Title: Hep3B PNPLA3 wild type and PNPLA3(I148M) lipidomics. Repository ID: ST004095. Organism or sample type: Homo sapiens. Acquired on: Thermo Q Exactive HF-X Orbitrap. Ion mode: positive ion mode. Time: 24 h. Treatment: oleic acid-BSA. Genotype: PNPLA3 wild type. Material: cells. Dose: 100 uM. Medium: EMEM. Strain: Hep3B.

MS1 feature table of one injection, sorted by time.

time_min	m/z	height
13.29	825.560	1.4e6
13.29	1519.150	8.9e5
13.31	876.570	7.7e5
13.31	661.560	6.8e5
13.31	578.522	5.8e5
13.32	1482.904	1.3e6
13.32	934.638	7.8e5
13.34	824.557	2.8e6
13.34	830.638	1.7e6
13.34	795.608	7.5e5
13.34	826.560	6.7e5
13.34	805.625	6.6e5
13.34	802.574	6.0e5
13.35	798.541	2.2e6
13.35	779.564	1.6e6
13.35	840.575	1.3e6
13.37	891.596	4.8e6
13.37	704.578	7.0e5
13.40	818.606	3.8e6
13.40	1279.824	3.2e6
13.40	913.578	1.9e6
13.40	759.637	1.5e6
13.40	850.561	6.5e5
13.40	856.653	6.0e5
13.41	745.657	1.3e6
13.41	829.679	1.2e6
13.41	1027.913	1.0e6
13.43	799.602	1.2e6
13.44	834.598	4.9e6
13.44	1106.756	2.5e6
13.44	1349.059	1.6e6
13.46	1103.939	2.0e6
13.46	1323.042	9.1e5
13.46	813.549	8.7e5
13.46	772.641	7.8e5
13.47	563.464	5.4e6
13.47	806.568	3.2e6
13.47	579.438	1.5e6
13.47	680.480	1.3e6
13.47	1375.074	1.1e6
13.47	848.617	8.7e5
13.47	1309.837	8.1e5
13.47	1145.930	6.6e5
13.47	786.492	6.0e5
13.49	1129.956	5.3e6
13.49	558.509	3.3e6
13.49	523.472	1.6e6
13.49	664.457	1.4e6
13.50	605.454	7.6e6
13.50	285.242	6.4e6
13.50	850.631	9.8e5
13.50	214.420	8.4e5
13.50	986.713	6.3e5
13.52	1151.015	1.4e6
13.52	672.526	9.5e5
13.52	1171.946	9.2e5
13.52	567.498	7.1e5
13.53	549.488	7.7e6
13.55	688.551	2.5e6
13.55	1205.987	1.1e6
13.56	1080.740	4.9e6
13.56	862.631	3.9e6
13.56	780.553	1.4e6
13.56	707.541	1.2e6
13.56	1097.766	9.9e5
13.56	618.517	7.8e5
13.58	634.540	7.9e6
13.58	820.584	7.4e6
13.58	639.496	6.3e6
13.58	313.273	4.9e6
13.58	655.469	2.1e6
13.58	361.273	1.6e6
13.58	1102.723	7.7e5
13.58	538.539	6.6e5
13.58	287.237	5.7e5
13.59	681.485	6.2e6
13.59	1232.002	2.2e6
13.59	625.519	8.0e5
13.59	1253.809	7.1e5
13.61	643.529	5.2e6
13.61	798.656	1.7e6
13.61	214.425	1.2e6
13.61	818.568	7.1e5
13.61	838.559	6.1e5
13.62	934.637	8.8e5
13.62	653.550	8.4e5
13.62	655.565	7.7e5
13.62	781.555	6.2e5
13.64	1258.019	2.4e6
13.64	524.540	2.0e6
13.64	617.550	8.8e5
13.64	774.667	8.5e5
13.64	842.590	6.4e5
13.64	1401.089	5.7e5
13.65	702.542	5.7e6
13.65	840.638	3.8e6
13.65	754.535	1.5e6
13.65	1544.162	1.4e6
13.65	1389.090	8.5e5
13.65	764.355	7.6e5
13.65	776.859	6.8e5
13.65	1483.936	6.1e5
13.67	1502.116	1.3e6
13.67	214.421	1.3e6
13.67	778.612	8.9e5
13.67	1556.161	8.5e5
13.67	1564.132	7.9e5
13.67	1582.176	6.4e5
13.68	629.550	7.1e6
13.68	792.551	5.1e6
13.68	1132.771	4.1e6
13.68	797.654	3.7e6
13.68	591.535	2.8e6
13.68	1540.131	2.0e6
13.68	1363.075	1.2e6
13.68	860.614	1.2e6
13.68	1531.150	9.1e5
13.68	1149.797	9.1e5
13.68	1528.132	7.5e5
13.68	1570.177	7.0e5
13.68	1197.960	6.6e5
13.70	707.500	2.7e6
13.70	1156.975	2.3e6
13.70	387.289	1.2e6
13.70	841.642	9.8e5
13.70	804.573	7.1e5
13.70	799.660	6.5e5
13.71	1181.986	7.0e6
13.71	691.527	6.1e6
13.71	314.277	1.1e6
13.71	768.336	8.3e5
13.73	728.559	2.8e6
13.73	669.545	2.8e6
13.73	644.494	1.0e6
13.73	780.942	8.8e5
13.74	1177.032	1.4e6
13.74	527.435	6.7e5
13.76	777.610	4.1e6
13.76	1203.048	3.1e6
13.76	663.453	2.8e6
13.76	512.416	1.1e6
13.76	677.466	8.9e5
13.76	1284.032	6.8e5
13.76	868.606	6.2e5
13.77	593.514	2.0e6
13.77	313.321	8.7e5
13.77	712.587	8.6e5
13.77	237.221	6.3e5
13.79	822.598	4.7e6
13.79	1223.977	1.4e6
13.79	1280.856	6.6e5
13.79	723.510	6.5e5
13.80	1263.831	2.0e6
13.82	774.534	8.4e5
13.82	700.607	6.3e5
13.85	794.606	4.9e6
13.86	890.637	1.3e6
13.86	847.690	7.6e5
13.88	771.637	2.2e6
13.88	970.719	1.8e6
13.88	918.687	7.2e5
13.88	551.559	6.5e5
13.88	804.550	6.4e5
13.89	842.592	9.9e5
13.91	1106.756	3.2e6
13.91	610.586	2.4e6
13.91	1181.039	2.4e6
13.91	719.650	7.1e5
13.91	1123.782	6.5e5
13.91	1128.738	5.9e5
13.92	1234.018	3.3e6
13.92	778.575	3.2e6
13.92	1207.055	2.8e6
13.92	824.615	2.4e6
13.92	313.274	2.0e6
13.92	604.506	1.5e6
13.92	530.530	1.3e6
13.92	264.269	1.1e6
13.92	1154.076	7.5e5
13.92	688.521	7.4e5
13.92	658.596	6.8e5
13.94	274.274	2.4e6
13.94	683.657	8.0e5
13.94	717.613	5.9e5
13.95	337.274	5.8e6
13.95	601.519	4.8e6
13.95	820.622	3.7e6
13.95	384.326	5.8e5
13.97	339.289	5.6e6
13.97	1260.034	4.7e6
13.97	619.530	2.6e6
13.98	666.658	1.0e6
13.98	663.567	1.0e6
14.00	684.611	1.0e6
14.00	1052.691	7.0e5
14.00	603.496	6.4e5
14.01	721.593	4.3e6
14.01	707.606	1.5e6
14.03	723.602	3.9e6
14.03	748.614	2.7e6
14.03	1237.815	2.4e6
14.03	1011.906	1.1e6
14.05	826.631	2.1e6
14.05	667.614	2.0e6
14.05	1005.857	1.3e6
14.05	352.246	6.5e5
14.06	729.661	2.1e6
14.06	1027.913	1.2e6
14.06	704.631	7.0e5
14.06	271.152	6.9e5
14.07	681.650	6.5e6
14.07	686.627	4.4e6
14.07	745.656	3.5e6
14.07	665.599	1.9e6
14.07	657.593	1.3e6
14.09	944.704	9.6e5
14.09	668.617	9.4e5
14.11	641.598	1.1e6
14.11	722.596	1.1e6
14.12	818.567	2.0e6
14.12	718.646	1.3e6
14.12	640.563	1.0e6
14.12	618.582	9.2e5
14.12	658.625	8.2e5
14.14	655.566	1.2e6
14.14	600.571	9.2e5
14.14	468.389	7.4e5
14.14	742.573	6.1e5
14.15	846.600	7.3e6
14.15	772.621	3.2e6
14.15	691.527	3.0e6
14.15	712.588	2.5e6
14.15	717.543	1.7e6
14.17	686.574	3.0e6
14.17	707.497	1.3e6
14.17	369.352	8.5e5
14.17	733.517	8.2e5
14.17	814.532	6.8e5
14.17	866.202	6.6e5
14.18	792.551	4.4e6
14.18	629.550	4.1e6
14.18	888.647	3.0e6
14.18	633.581	1.9e6
14.18	768.588	1.8e6
14.18	910.637	1.4e6
14.18	860.614	1.2e6
14.18	827.633	1.0e6
14.18	496.421	9.5e5
14.18	1540.133	8.1e5
14.18	658.484	7.3e5
14.20	637.559	1.6e6
14.20	1353.863	1.1e6
14.20	1121.775	8.9e5
14.23	665.512	1.1e6
14.23	636.603	6.8e5
14.24	796.621	5.9e6
14.24	614.548	3.9e6
14.24	890.663	2.8e6
14.24	1120.771	1.3e6
14.24	1558.175	8.8e5
14.26	574.556	5.7e6
14.26	592.566	5.6e6
14.26	807.635	4.9e6
14.26	848.613	2.7e6
14.26	822.637	2.1e6
14.26	788.480	9.0e5
14.26	782.653	7.6e5
14.26	619.529	6.2e5
14.27	660.557	1.5e6
14.27	946.572	8.8e5
14.27	1152.798	8.4e5
14.29	610.540	3.7e6
14.29	878.586	1.5e6
14.29	862.630	1.4e6
14.29	1198.087	9.1e5
14.29	872.566	6.9e5
14.29	892.667	6.6e5
14.30	826.572	5.1e6
14.30	1398.152	2.3e6
14.30	570.547	1.5e6
14.30	299.258	1.5e6
14.30	626.514	1.4e6
14.30	346.333	1.4e6
14.30	844.580	7.7e5
14.30	732.589	7.4e5
14.30	1598.206	6.1e5
14.31	781.620	4.9e6
14.31	605.583	4.1e6
14.31	820.584	3.0e6
14.31	667.527	1.6e6
14.31	1455.134	1.2e6
14.31	1424.161	1.0e6
14.31	811.099	9.8e5
14.31	1610.211	8.9e5
14.31	683.500	7.2e5
14.31	645.544	7.1e5
14.33	662.572	5.1e6
14.33	789.015	9.6e5
14.33	1391.102	8.9e5
14.33	363.289	8.0e5
14.33	766.612	7.8e5
14.34	603.495	7.6e5
14.34	413.785	5.8e5
14.36	756.635	3.8e6
14.36	738.622	1.1e6
14.36	800.555	9.4e5
14.37	788.681	8.1e6
14.37	1550.206	1.8e6
14.37	579.534	1.6e6
14.37	1605.246	1.2e6
14.37	822.486	1.1e6
14.37	756.481	6.9e5
14.39	794.567	4.6e6
14.39	821.472	2.2e6
14.39	1544.161	2.2e6
14.39	1628.255	1.8e6
14.39	813.116	1.0e6
14.39	598.540	9.4e5
14.39	788.221	8.6e5
14.39	815.063	8.0e5
14.39	788.433	7.8e5
14.39	778.901	7.5e5
14.39	766.345	7.0e5
14.40	833.651	5.3e6
14.40	1586.209	3.7e6
14.40	852.589	2.1e6
14.40	1579.230	1.5e6
14.40	808.867	1.1e6
14.40	758.605	8.2e5
14.42	1602.241	5.1e6
14.42	1551.210	2.0e6
14.42	203.654	1.0e6
14.42	1417.117	7.3e5
14.43	1576.225	5.6e6
14.43	1582.176	1.2e6
14.45	1518.146	4.5e6
14.45	624.556	1.9e6
14.46	808.666	3.1e6
14.46	214.424	2.1e6
14.46	1508.161	1.8e6
14.46	302.791	7.6e5
14.46	804.949	5.8e5
14.48	818.591	3.4e6
14.48	1578.234	3.3e6
14.48	789.533	2.7e6
14.48	788.202	1.0e6
14.48	830.521	9.0e5
14.48	1557.237	9.0e5
14.48	784.520	8.4e5
14.48	203.659	7.7e5
14.48	791.667	7.6e5
14.48	688.519	7.4e5
14.48	818.472	7.4e5
14.48	659.512	6.2e5
14.49	795.130	4.0e6
14.49	782.179	3.8e6
14.49	807.874	2.1e6
14.49	752.569	2.1e6
14.49	740.640	2.1e6
14.49	796.146	2.1e6
14.49	783.171	2.0e6
14.49	1514.113	1.5e6
14.49	778.575	1.5e6
14.49	789.014	1.1e6
14.49	741.633	9.0e5
14.49	753.582	8.8e5
14.51	681.581	1.3e6
14.51	1556.158	1.1e6
14.51	1584.189	7.6e5
14.51	302.794	5.7e5
14.52	788.701	6.4e6
14.52	762.638	2.1e6
14.52	1568.165	2.0e6
14.52	788.751	1.6e6
14.52	214.426	1.2e6
14.54	1337.866	4.7e6
14.54	1354.894	2.9e6
14.54	844.607	2.3e6
14.54	788.726	2.3e6
14.54	819.593	1.3e6
14.55	1610.208	1.4e6
14.55	1359.845	1.4e6
14.55	659.597	1.1e6
14.55	788.775	8.9e5
14.57	784.584	7.5e6
14.57	1150.782	7.2e6
14.58	824.107	9.4e5
14.58	1172.764	8.8e5
14.60	716.552	8.1e5
14.60	859.671	7.7e5
14.60	835.658	7.4e5
14.60	644.597	7.2e5
14.60	1204.904	6.8e5
14.60	585.476	5.8e5
14.61	848.616	2.9e6
14.61	1598.206	7.2e5
14.63	878.586	1.5e6
14.63	214.421	1.2e6
14.63	809.587	7.7e5
14.63	1217.908	7.0e5
